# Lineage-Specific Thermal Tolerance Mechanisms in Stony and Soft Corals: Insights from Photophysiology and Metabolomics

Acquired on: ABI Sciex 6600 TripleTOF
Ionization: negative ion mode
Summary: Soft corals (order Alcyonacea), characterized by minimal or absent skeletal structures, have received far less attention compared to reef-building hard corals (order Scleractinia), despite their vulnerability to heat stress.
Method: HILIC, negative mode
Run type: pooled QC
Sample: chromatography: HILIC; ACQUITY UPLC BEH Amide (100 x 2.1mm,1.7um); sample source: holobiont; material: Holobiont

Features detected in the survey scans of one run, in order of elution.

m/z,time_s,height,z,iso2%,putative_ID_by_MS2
369.193,28,9.7e4,1,-,
473.165,28,8.6e4,-,-,
285.018,28,8.1e4,1,-,
557.422,28,7.2e4,1,-,
529.391,28,6.9e4,1,-,
637.447,28,6.8e4,1,-,
697.166,28,6.0e4,-,-,
265.084,28,4.8e4,-,-,
419.110,29,5.3e5,1,-,
169.014,29,2.5e5,1,-,
609.418,29,1.7e5,1,12,
181.013,29,9.4e4,-,-,C8H5O5-
596.404,29,4.9e4,1,-,
133.004,30,7.0e5,1,-,C6HN2O2-
122.996,30,6.2e5,1,-,
165.030,30,1.0e5,-,-,
626.127,30,8.5e4,1,-,
413.220,30,7.0e4,-,-,
394.125,30,2.3e6,1,4,
209.021,30,1.0e6,1,-,C8H5N2O5-
348.084,30,1.0e6,1,-,
293.077,30,3.8e5,-,-,
227.055,30,2.6e5,-,-,C10H11O6-
688.515,30,1.7e5,1,-,
163.050,30,1.2e5,-,-,
528.092,30,6.8e4,-,-,
688.243,30,5.8e4,1,-,
493.009,30,5.1e4,-,-,
266.066,30,4.9e4,-,-,
191.046,31,1.8e6,1,-,C9H7N2O3-
406.161,31,1.7e6,1,-,
572.118,31,1.4e6,1,11,
237.088,31,1.2e6,1,3,C11H13N2O4-
206.013,31,1.0e6,1,7,
281.079,31,9.0e5,1,-,
182.045,31,7.4e5,-,-,
355.194,31,6.5e5,1,-,
666.475,31,5.2e5,1,-,
183.042,31,4.4e5,-,-,
563.197,31,3.6e5,1,6,
433.135,31,3.5e5,1,-,
276.087,31,3.4e5,1,4,
218.057,31,3.3e5,1,-,
253.083,31,3.1e5,-,-,
177.030,31,3.1e5,1,-,
254.067,31,2.8e5,-,-,
110.025,31,2.7e5,-,-,
193.061,31,2.7e5,-,-,
632.454,31,2.2e5,-,-,
694.506,31,1.9e5,1,-,
267.062,31,1.9e5,-,-,
660.486,31,1.7e5,-,-,
80.965,31,1.6e5,-,-,
357.156,31,1.3e5,1,-,
549.182,31,1.3e5,1,-,
179.045,31,1.1e5,-,-,
138.055,31,1.1e5,-,-,
692.490,31,1.1e5,1,-,
119.025,31,1.0e5,-,-,
210.076,31,9.9e4,-,-,
463.101,31,9.0e4,-,-,
208.048,31,8.9e4,-,-,
136.004,31,8.8e4,-,-,
153.042,31,8.2e4,-,-,
533.185,31,7.1e4,1,-,
159.970,31,7.0e4,-,-,
230.093,31,6.5e4,-,-,
163.015,31,6.1e4,-,-,
477.116,31,4.6e4,-,-,
438.151,32,2.6e6,1,4,
644.491,32,2.5e6,1,-,
303.098,32,2.3e6,1,2,
223.037,32,2.1e6,1,-,
341.179,32,1.3e6,1,-,
380.109,32,6.8e5,-,-,
672.521,32,6.5e5,1,-,
156.066,32,6.0e5,1,-,C7H10NO3-
242.067,32,4.7e5,-,-,C10H12NO6-
257.056,32,4.5e5,1,-,
269.077,32,4.0e5,-,-,C11H13N2O6-
670.506,32,3.9e5,1,-,
491.095,32,3.8e5,-,-,
334.068,32,3.6e5,-,-,
642.475,32,3.6e5,1,-,
411.139,32,3.1e5,-,-,
275.168,32,2.6e5,1,-,C14H27O3S-
614.444,32,2.4e5,-,-,
460.101,32,1.8e5,-,-,
541.122,32,1.6e5,-,-,
143.034,32,1.4e5,-,-,
279.062,32,1.4e5,-,-,
538.200,32,1.1e5,-,-,
558.102,32,1.0e5,1,-,
552.216,32,9.3e4,-,-,
240.051,32,8.2e4,-,-,
624.201,32,7.9e4,-,-,
213.040,32,7.8e4,-,-,
397.127,32,7.4e4,-,-,
663.254,32,7.2e4,-,-,
196.025,32,5.1e4,-,-,
165.066,32,4.5e4,-,-,
327.163,32,1.4e6,1,-,
424.134,32,5.1e5,-,-,
616.459,32,4.5e5,-,-,
408.141,32,3.7e5,1,-,
1018.550,32,2.9e5,1,42,
96.960,32,2.5e5,-,-,
189.066,32,1.9e5,-,-,C10H9N2O2-
135.945,32,1.5e5,-,-,
124.040,32,1.3e5,-,-,
631.190,32,1.1e5,1,-,
233.056,32,1.1e5,-,-,
676.480,32,1.0e5,-,-,
365.098,32,1.0e5,-,-,
290.113,32,8.6e4,-,-,
234.076,32,8.2e4,-,-,
240.087,32,7.1e4,-,-,
191.997,32,6.3e4,-,-,
137.940,32,6.3e4,-,-,
204.067,32,4.4e4,-,-,
251.104,33,6.7e6,1,2,
124.991,33,6.8e5,-,-,
951.542,33,3.8e5,1,33,
313.147,33,3.8e5,1,-,C16H25O4S-
492.160,33,3.5e5,1,-,
65.999,33,1.9e5,-,-,
446.118,33,1.3e5,-,-,
476.075,33,1.3e5,1,-,
649.233,33,1.3e5,1,-,
742.256,33,1.2e5,-,-,
151.051,33,1.1e5,-,-,
909.537,33,9.5e4,-,-,
401.144,33,8.3e4,-,-,
300.072,33,5.5e4,-,-,
462.148,33,5.0e4,-,-,
364.113,33,4.7e4,-,-,
771.281,33,4.5e4,1,-,
376.152,34,1.6e7,1,3,
308.090,34,8.5e6,1,3,C13H14N3O6-
753.310,34,5.0e6,1,12,
180.030,34,2.2e6,1,-,C8H6NO4-
226.072,34,1.2e6,1,-,C10H12NO5-
126.056,34,1.2e6,1,-,
685.246,34,1.0e6,1,-,
321.073,34,5.0e5,1,-,
112.040,34,4.6e5,-,-,
744.271,34,4.2e5,1,-,
630.239,34,4.0e5,1,-,
822.526,34,3.9e5,1,21,C45H77NO10P-
739.291,34,2.6e5,1,-,
170.045,34,2.3e5,-,-,C7H8NO4-
850.558,34,2.3e5,-,-,
222.076,34,2.2e5,-,-,
339.119,34,1.4e5,-,-,
352.070,34,1.3e5,-,-,
743.255,34,1.3e5,-,-,
502.149,34,1.3e5,-,-,
366.094,34,1.3e5,-,-,
714.260,34,9.9e4,-,-,
249.086,34,9.3e4,-,-,
374.958,34,8.5e4,-,-,
746.521,34,5.8e4,-,-,
730.251,34,5.4e4,-,-,
151.999,34,5.2e4,-,-,
291.062,34,4.6e4,-,-,
588.426,34,4.6e4,-,-,
367.114,34,7.1e5,1,-,
362.135,34,6.4e5,1,-,
196.060,34,2.8e5,-,-,
671.227,34,2.5e5,1,-,
808.511,34,2.1e5,1,-,
166.015,34,2.1e5,-,-,C7H4NO4-
337.103,34,1.8e5,1,-,
241.046,34,1.6e5,-,-,
836.542,34,1.2e5,-,-,
142.050,34,1.2e5,-,-,
338.054,34,9.4e4,-,-,
820.513,34,8.6e4,-,-,
572.198,34,7.3e4,-,-,
619.219,34,5.9e4,-,-,
955.530,34,5.2e4,-,-,
294.073,35,2.5e6,1,6,
242.067,35,1.8e6,1,-,C10H12NO6-
209.056,35,8.3e5,1,-,
632.454,35,3.9e5,1,-,
138.056,35,3.7e5,-,-,
212.056,35,2.8e5,-,-,C9H10NO5-
660.485,35,2.6e5,1,-,
278.114,35,2.4e5,1,-,C13H16N3O4-
120.009,35,2.3e5,-,-,
280.057,35,1.5e5,-,-,
213.063,35,1.5e5,-,-,
152.035,35,1.4e5,-,-,
658.469,35,1.2e5,1,-,
630.438,35,1.2e5,1,-,
406.125,35,1.1e5,-,-,
709.281,35,1.0e5,-,-,
223.072,35,1.0e5,-,-,
297.137,35,9.5e4,-,-,
514.181,35,8.6e4,-,-,
168.030,35,7.7e4,-,-,
171.065,35,7.0e4,-,-,
150.056,35,6.9e4,-,-,
171.011,35,6.3e4,-,-,
577.175,35,6.1e4,-,-,
286.087,35,5.9e4,-,-,
282.061,35,5.8e4,-,-,
219.077,35,4.8e4,-,-,
291.097,35,4.7e4,-,-,
761.523,36,7.6e5,1,-,
789.554,36,4.4e5,1,-,
248.020,36,3.4e5,-,-,
169.014,36,2.5e5,-,-,
787.537,36,2.1e5,-,-,
214.072,36,1.8e5,-,-,C9H12NO5-
759.508,36,1.7e5,1,-,
357.171,36,1.6e5,-,-,
364.114,36,1.6e5,-,-,
241.082,36,1.3e5,-,-,
640.335,36,1.1e5,-,-,
285.073,36,9.2e4,-,-,
428.245,36,8.9e4,-,-,
289.082,36,8.5e4,-,-,
110.975,36,8.3e4,-,-,
536.185,36,7.7e4,-,-,
371.188,36,6.7e4,-,-,
236.022,36,6.6e4,-,-,
184.061,36,6.3e4,-,-,
149.035,36,6.2e4,-,-,
764.536,36,6.1e4,-,-,
770.287,36,5.6e4,-,-,
245.056,36,5.4e4,-,-,
193.062,36,5.3e4,-,-,
392.145,36,6.7e5,-,-,
234.124,36,3.3e5,-,-,
256.082,36,2.4e5,-,-,C11H14NO6-
655.443,36,1.7e5,1,-,
207.113,36,1.3e5,-,-,
254.066,36,1.2e5,-,-,
238.071,36,1.2e5,-,-,
161.071,36,1.1e5,-,-,C9H9N2O-
757.269,36,1.1e5,-,-,
188.082,36,1.1e5,-,-,
267.098,36,1.0e5,-,-,
239.067,36,9.9e4,-,-,
343.158,36,9.4e4,-,-,
406.262,36,9.2e4,-,-,
307.093,36,7.7e4,-,-,
270.063,36,7.7e4,-,-,
61.988,36,7.7e4,-,-,
564.329,37,9.6e5,-,-,
313.104,37,6.1e5,1,-,
757.509,37,4.7e5,-,-,
244.082,37,4.5e5,-,-,
877.568,37,3.1e5,1,-,
369.128,37,2.7e5,-,-,
905.599,37,2.0e5,1,-,
551.315,37,1.4e5,-,-,
627.411,37,1.3e5,-,-,
198.040,37,1.3e5,-,-,
353.098,37,1.2e5,-,-,
370.144,37,1.2e5,-,-,
903.578,37,1.1e5,1,-,
690.259,37,8.5e4,-,-,
875.555,37,8.2e4,-,-,
657.457,37,7.4e4,-,-,
510.171,37,6.5e4,-,-,
776.288,37,6.5e4,-,-,
236.092,37,6.1e4,-,-,
494.175,37,5.3e4,-,-,
901.342,37,5.1e4,-,-,
272.077,37,5.0e4,-,-,
774.280,37,4.6e4,-,-,
303.233,38,9.9e6,1,-,C20H31O2-
255.233,38,3.4e6,1,-,
301.217,38,3.1e6,1,-,
253.217,38,2.7e6,1,-,
413.290,38,2.3e6,1,-,
327.232,38,1.7e6,1,-,C22H31O2-
281.248,38,1.4e6,1,-,
227.201,38,1.1e6,1,-,
275.201,38,1.0e6,1,-,
279.232,38,9.6e5,1,-,
305.245,38,9.4e5,1,-,
399.140,38,8.6e5,1,-,
329.247,38,8.6e5,1,-,
365.268,38,8.3e5,1,-,C22H37O4-
317.211,38,8.0e5,-,-,
283.093,38,7.2e5,-,-,
268.082,38,7.0e5,-,-,C12H14NO6-
335.222,38,6.4e5,1,-,
283.262,38,6.2e5,1,-,
345.243,38,6.0e5,-,-,
722.511,38,5.7e5,1,19,C41H74NO7P [M-H]-
363.253,38,4.8e5,-,-,
277.216,38,4.7e5,-,-,
750.541,38,4.6e5,1,-,C43H77NO7P-
319.227,38,4.0e5,-,-,
347.258,38,3.7e5,-,-,
333.206,38,3.6e5,-,-,C20H29O4-
829.507,38,3.1e5,-,-,
307.262,38,3.0e5,-,-,
315.195,38,2.8e5,-,-,
385.258,38,2.5e5,-,-,
524.186,38,2.3e5,1,-,
748.526,38,2.2e5,1,-,C43H76NO7P [M-H]-
574.213,38,2.0e5,-,-,
359.222,38,1.9e5,-,-,
251.200,38,1.8e5,-,-,
325.201,38,1.8e5,-,-,
225.185,38,1.8e5,-,-,
299.088,38,1.6e5,-,-,
224.092,38,1.5e5,-,-,
167.035,38,1.4e5,-,-,
385.124,38,1.1e5,-,-,
356.133,38,1.1e5,-,-,
274.092,38,1.0e5,-,-,
788.296,38,9.5e4,-,-,
199.060,38,9.0e4,-,-,
769.490,38,8.9e4,1,-,
171.041,38,7.5e4,-,-,
194.045,38,6.6e4,-,-,
445.184,38,6.1e4,-,-,
273.185,38,5.5e4,-,-,
222.040,38,1.6e5,-,-,
321.106,38,1.5e5,1,-,
720.494,38,1.3e5,1,-,
143.035,38,1.3e5,1,-,
291.134,38,8.9e4,-,-,
590.207,38,5.2e4,-,-,
852.608,39,1.2e5,1,-,
826.592,40,4.3e5,1,35,C44H82NO7P [M+CH3COO]-
824.579,40,2.4e5,1,-,
571.309,40,1.6e5,1,-,
854.623,40,1.6e5,1,35,
511.288,40,1.5e5,1,13,
509.273,40,1.2e5,-,-,
569.294,40,1.1e5,1,-,
579.228,40,6.4e4,1,-,
850.593,40,5.6e4,1,-,
864.572,40,4.7e4,1,-,
657.496,40,2.1e5,1,14,
858.605,40,6.2e4,1,58,
957.556,40,5.9e4,1,27,
565.212,41,1.3e5,1,7,
829.580,41,9.1e4,1,31,
832.574,41,4.8e4,1,33,
294.073,42,6.6e5,-,-,
362.135,42,1.2e5,1,-,
822.528,43,6.9e4,1,-,
280.056,43,5.3e4,-,-,
242.067,44,1.8e6,1,-,C10H12NO6-
138.056,44,3.2e5,1,-,
171.065,44,6.7e4,-,-,
431.128,44,1.6e5,1,5,
120.009,44,1.4e5,1,-,
166.050,44,1.3e5,1,-,C8H8NO3-
152.035,44,8.5e4,-,-,C7H6NO3-
808.509,44,5.5e4,-,-,
212.056,45,1.8e5,1,-,C9H10NO5-
409.309,45,8.9e4,1,8,
278.113,45,8.5e4,1,-,
458.139,45,5.3e4,1,-,
150.055,45,4.5e4,-,-,
209.056,46,3.4e5,1,-,
228.050,46,1.3e5,-,-,
241.082,46,7.0e4,-,-,
660.485,46,5.7e4,1,-,
285.071,46,5.5e4,-,-,
331.263,46,3.8e6,1,6,C22H35O2-
248.974,46,1.1e6,1,-,
61.989,46,1.6e5,-,-,
214.071,46,1.4e5,-,-,
632.453,46,1.2e5,1,13,
215.055,46,8.6e4,-,-,
406.124,46,7.5e4,1,-,
161.045,46,6.3e4,1,-,C6H9O5-
251.051,46,5.1e4,1,-,
184.060,46,4.9e4,-,-,
329.247,47,5.2e5,1,-,
309.278,47,6.1e4,1,-,
274.092,47,5.2e4,-,-,
428.245,47,5.1e4,1,-,
210.023,47,5.1e4,1,-,
492.294,47,5.0e4,1,-,
474.282,47,4.6e4,1,73,
371.188,47,4.5e4,1,-,
303.233,48,7.8e6,1,-,
305.245,48,7.4e5,1,-,
307.262,48,2.8e5,1,-,
224.024,48,2.5e5,-,-,C6H10NO6S-
259.242,48,1.1e5,1,-,
357.172,48,6.8e4,1,-,
301.216,48,2.5e6,1,-,
281.247,48,1.5e6,1,-,
327.231,48,1.3e6,1,-,
279.232,48,1.0e6,1,-,
283.262,48,9.5e5,1,3,
277.216,48,4.1e5,1,-,
392.144,48,2.3e5,1,-,
